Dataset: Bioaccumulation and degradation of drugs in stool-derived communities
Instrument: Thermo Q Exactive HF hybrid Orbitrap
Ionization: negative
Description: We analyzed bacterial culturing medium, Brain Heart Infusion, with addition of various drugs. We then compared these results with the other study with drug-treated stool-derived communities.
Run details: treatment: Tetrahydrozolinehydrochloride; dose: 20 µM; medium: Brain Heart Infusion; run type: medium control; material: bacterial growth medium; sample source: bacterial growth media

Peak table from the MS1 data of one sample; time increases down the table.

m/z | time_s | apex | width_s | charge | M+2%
343.149 | 131 | 4.7e5 | 2 | - | -
396.172 | 131 | 2.3e5 | 3 | - | -
233.060 | 131 | 1.5e5 | 4 | - | -
151.061 | 131 | 5.4e5 | 3 | - | -
197.066 | 131 | 3.3e5 | 3 | - | -
219.089 | 131 | 2.8e5 | 2 | - | -
255.065 | 131 | 1.9e5 | 2 | - | -
259.816 | 132 | 1.5e6 | 2 | - | -
207.836 | 132 | 1.5e6 | 2 | - | -
209.833 | 132 | 4.4e5 | 2 | - | -
228.088 | 132 | 4.2e5 | 3 | - | -
133.015 | 132 | 3.7e5 | 2 | - | -
258.819 | 132 | 3.6e5 | 1 | - | -
412.173 | 132 | 3.4e5 | 4 | - | -
256.822 | 132 | 3.2e5 | 3 | - | -
253.827 | 132 | 3.0e5 | 2 | - | -
215.868 | 132 | 3.0e5 | 2 | - | -
219.845 | 132 | 2.7e5 | 3 | - | -
257.151 | 132 | 2.6e5 | 2 | - | -
397.245 | 132 | 2.5e5 | 6 | - | -
262.072 | 132 | 2.3e5 | 2 | - | -
217.865 | 132 | 2.3e5 | 2 | - | -
151.039 | 132 | 2.2e5 | 3 | - | -
127.869 | 132 | 1.9e5 | 3 | - | -
419.170 | 132 | 1.9e5 | 2 | - | -
386.194 | 132 | 1.8e5 | 2 | - | -
376.152 | 132 | 1.2e6 | 2 | 1 | -
180.066 | 132 | 8.8e5 | 3 | - | -
259.049 | 132 | 6.6e5 | 2 | - | -
545.284 | 132 | 6.1e5 | 3 | 1 | -
344.219 | 132 | 6.0e5 | 4 | - | -
227.049 | 132 | 5.9e5 | 3 | - | -
426.236 | 132 | 4.1e5 | 3 | - | -
98.798 | 132 | 3.8e5 | 2 | - | -
205.073 | 132 | 3.7e5 | 1 | - | -
239.044 | 132 | 3.4e5 | 6 | - | -
302.162 | 132 | 3.3e5 | 2 | - | -
473.254 | 132 | 3.0e5 | 3 | - | -
98.800 | 132 | 3.0e5 | 2 | - | -
125.872 | 132 | 2.8e5 | 3 | - | -
353.147 | 132 | 2.8e5 | 3 | - | -
221.903 | 132 | 2.7e5 | 3 | - | -
382.193 | 132 | 2.7e5 | 2 | - | -
201.088 | 132 | 2.6e5 | 4 | - | -
491.214 | 132 | 2.4e5 | 2 | - | -
333.130 | 132 | 2.2e5 | 5 | - | -
435.239 | 132 | 2.2e5 | 3 | - | -
295.052 | 132 | 2.1e5 | 2 | - | -
401.204 | 132 | 2.0e5 | 4 | - | -
459.319 | 132 | 1.7e5 | 2 | - | -
256.119 | 132 | 1.3e6 | 2 | 1 | -
350.185 | 132 | 1.3e6 | 4 | 1 | 33
392.106 | 132 | 1.3e6 | 3 | 1 | 38
223.072 | 132 | 1.2e6 | 2 | - | -
302.151 | 132 | 1.1e6 | 2 | 1 | -
463.197 | 132 | 1.1e6 | 2 | - | -
380.195 | 132 | 8.4e5 | 2 | - | -
266.091 | 132 | 8.3e5 | 2 | - | -
592.292 | 132 | 7.4e5 | 2 | - | -
230.115 | 132 | 7.1e5 | 3 | - | -
197.012 | 132 | 7.0e5 | 5 | - | -
338.139 | 132 | 6.7e5 | 2 | - | -
92.927 | 132 | 5.9e5 | 5 | - | -
374.116 | 132 | 5.5e5 | 2 | - | -
338.128 | 132 | 4.9e5 | 2 | - | -
272.125 | 132 | 4.8e5 | 3 | - | -
602.332 | 132 | 4.4e5 | 2 | 1 | -
324.157 | 132 | 4.3e5 | 7 | - | -
469.231 | 132 | 3.9e5 | 3 | - | -
465.193 | 132 | 3.6e5 | 2 | - | -
254.016 | 132 | 3.6e5 | 2 | - | -
360.133 | 132 | 3.3e5 | 2 | - | -
292.096 | 132 | 3.3e5 | 2 | - | -
289.141 | 132 | 2.9e5 | 2 | - | -
320.125 | 132 | 2.8e5 | 2 | - | -
413.204 | 132 | 2.8e5 | 4 | - | -
527.192 | 132 | 2.8e5 | 2 | - | -
172.842 | 132 | 2.6e5 | 3 | - | -
315.156 | 132 | 2.6e5 | 5 | - | -
261.047 | 132 | 2.5e5 | 1 | - | -
415.163 | 132 | 2.5e5 | 2 | - | -
301.141 | 132 | 2.4e5 | 3 | - | -
594.290 | 132 | 2.3e5 | 2 | - | -
250.039 | 132 | 2.3e5 | 2 | - | -
188.092 | 132 | 2.2e5 | 3 | - | -
185.031 | 132 | 2.1e5 | 3 | - | -
302.066 | 132 | 2.0e5 | 2 | - | -
226.119 | 132 | 1.9e5 | 2 | - | -
256.060 | 132 | 1.7e5 | 3 | - | -
66.283 | 132 | 1.6e5 | 3 | - | -
198.077 | 132 | 1.6e5 | 2 | - | -
231.044 | 132 | 1.5e5 | 4 | - | -
146.045 | 132 | 1.5e5 | 6 | - | -
371.230 | 132 | 1.5e5 | 3 | - | -
74.535 | 132 | 1.4e5 | 3 | - | -
181.061 | 132 | 1.3e5 | 3 | - | -
402.118 | 133 | 1.5e6 | 2 | - | -
208.934 | 133 | 1.4e6 | 3 | - | -
162.877 | 133 | 1.1e6 | 3 | - | -
427.220 | 133 | 8.9e5 | 3 | 1 | -
687.421 | 133 | 8.7e5 | 3 | 1 | -
177.040 | 133 | 8.5e5 | 4 | - | -
301.114 | 133 | 8.2e5 | 2 | - | -
155.865 | 133 | 8.0e5 | 5 | - | -
166.017 | 133 | 6.6e5 | 2 | - | -
162.798 | 133 | 6.4e5 | 3 | - | -
132.946 | 133 | 6.1e5 | 4 | - | -
94.924 | 133 | 5.2e5 | 5 | - | -
159.845 | 133 | 4.9e5 | 4 | - | -
230.153 | 133 | 4.8e5 | 3 | - | -
234.044 | 133 | 4.6e5 | 2 | - | -
162.830 | 133 | 4.0e5 | 3 | - | -
482.299 | 133 | 4.0e5 | 2 | - | -
116.017 | 133 | 3.9e5 | 3 | - | -
230.067 | 133 | 3.8e5 | 3 | - | -
319.094 | 133 | 3.5e5 | 4 | - | -
407.113 | 133 | 3.4e5 | 3 | - | -
174.839 | 133 | 3.2e5 | 3 | - | -
301.070 | 133 | 3.0e5 | 2 | - | -
285.146 | 133 | 2.9e5 | 3 | - | -
269.037 | 133 | 2.6e5 | 3 | - | -
308.102 | 133 | 2.5e5 | 3 | - | -
368.048 | 133 | 2.5e5 | 2 | - | -
551.285 | 133 | 2.4e5 | 2 | - | -
348.193 | 133 | 2.3e5 | 3 | - | -
293.091 | 133 | 2.3e5 | 3 | - | -
154.868 | 133 | 2.3e5 | 2 | - | -
384.169 | 133 | 2.1e5 | 2 | - | -
407.206 | 133 | 2.0e5 | 3 | - | -
359.147 | 133 | 2.0e5 | 3 | - | -
66.284 | 133 | 1.9e5 | 3 | - | -
83.529 | 133 | 1.9e5 | 3 | - | -
266.129 | 133 | 1.7e5 | 3 | - | -
157.862 | 133 | 1.7e5 | 5 | - | -
246.044 | 133 | 1.7e5 | 5 | - | -
353.112 | 133 | 1.6e5 | 3 | - | -
74.536 | 133 | 1.5e5 | 3 | - | -
156.865 | 133 | 1.3e5 | 5 | - | -
468.247 | 133 | 1.3e5 | 5 | - | -
427.185 | 133 | 1.5e6 | 4 | - | -
564.260 | 133 | 1.5e6 | 3 | 1 | 28
153.868 | 133 | 1.2e6 | 5 | - | -
557.335 | 133 | 8.6e5 | 1 | - | -
417.218 | 133 | 8.4e5 | 2 | 1 | -
453.195 | 133 | 7.0e5 | 2 | - | -
210.931 | 133 | 6.2e5 | 3 | - | -
429.182 | 133 | 5.6e5 | 4 | 1 | -
183.015 | 133 | 4.5e5 | 3 | - | -
185.165 | 133 | 4.4e5 | 3 | - | -
274.141 | 133 | 4.0e5 | 2 | - | -
227.033 | 133 | 3.9e5 | 3 | - | -
651.326 | 133 | 3.5e5 | 2 | - | -
219.008 | 133 | 3.4e5 | 1 | - | -
236.929 | 133 | 3.0e5 | 3 | - | -
264.099 | 133 | 2.6e5 | 2 | - | -
270.146 | 133 | 2.1e5 | 2 | - | -
254.151 | 133 | 1.9e5 | 3 | - | -
320.135 | 133 | 1.8e5 | 3 | - | -
137.071 | 133 | 1.8e5 | 2 | - | -
83.530 | 133 | 1.8e5 | 3 | - | -
168.836 | 133 | 1.7e5 | 2 | - | -
268.088 | 133 | 1.7e5 | 2 | - | -
368.102 | 134 | 6.6e5 | 3 | 1 | 28
372.144 | 134 | 5.7e5 | 3 | - | -
326.115 | 134 | 4.1e5 | 2 | - | -
285.076 | 134 | 2.7e5 | 3 | - | -
328.113 | 134 | 2.7e5 | 3 | - | -
455.192 | 134 | 2.2e5 | 2 | - | -
301.197 | 134 | 2.0e5 | 3 | - | -
300.076 | 134 | 1.9e5 | 2 | - | -
172.957 | 134 | 1.9e5 | 3 | - | -
216.036 | 134 | 1.9e5 | 3 | - | -
374.141 | 134 | 1.7e5 | 3 | - | -
78.958 | 134 | 1.4e5 | 3 | - | -
290.139 | 134 | 8.7e5 | 2 | - | -
70.945 | 134 | 5.7e5 | 3 | - | -
72.942 | 134 | 5.2e5 | 3 | - | -
332.126 | 134 | 5.1e5 | 3 | - | -
142.972 | 134 | 4.9e5 | 2 | - | -
87.972 | 134 | 3.8e5 | 3 | - | -
174.946 | 134 | 3.5e5 | 3 | - | -
327.135 | 134 | 3.5e5 | 3 | - | -
279.099 | 134 | 3.5e5 | 3 | - | -
193.979 | 134 | 2.5e5 | 3 | - | -
363.112 | 134 | 2.5e5 | 2 | - | -
135.894 | 134 | 2.3e5 | 4 | - | -
197.973 | 134 | 1.8e5 | 2 | - | -
377.150 | 134 | 1.7e5 | 2 | - | -
123.948 | 134 | 1.4e5 | 2 | - | -
125.946 | 134 | 1.3e5 | 3 | - | -
329.127 | 134 | 1.2e6 | 3 | 1 | 25
140.975 | 134 | 5.0e5 | 3 | - | -
136.891 | 134 | 4.8e5 | 4 | - | -
195.976 | 134 | 4.0e5 | 2 | - | -
89.969 | 134 | 2.7e5 | 2 | - | -
139.998 | 134 | 1.3e5 | 3 | - | -
251.059 | 135 | 4.8e5 | 2 | - | -
158.045 | 135 | 4.1e5 | 3 | - | -
215.082 | 135 | 3.7e5 | 2 | - | -
265.083 | 135 | 1.8e5 | 2 | - | -
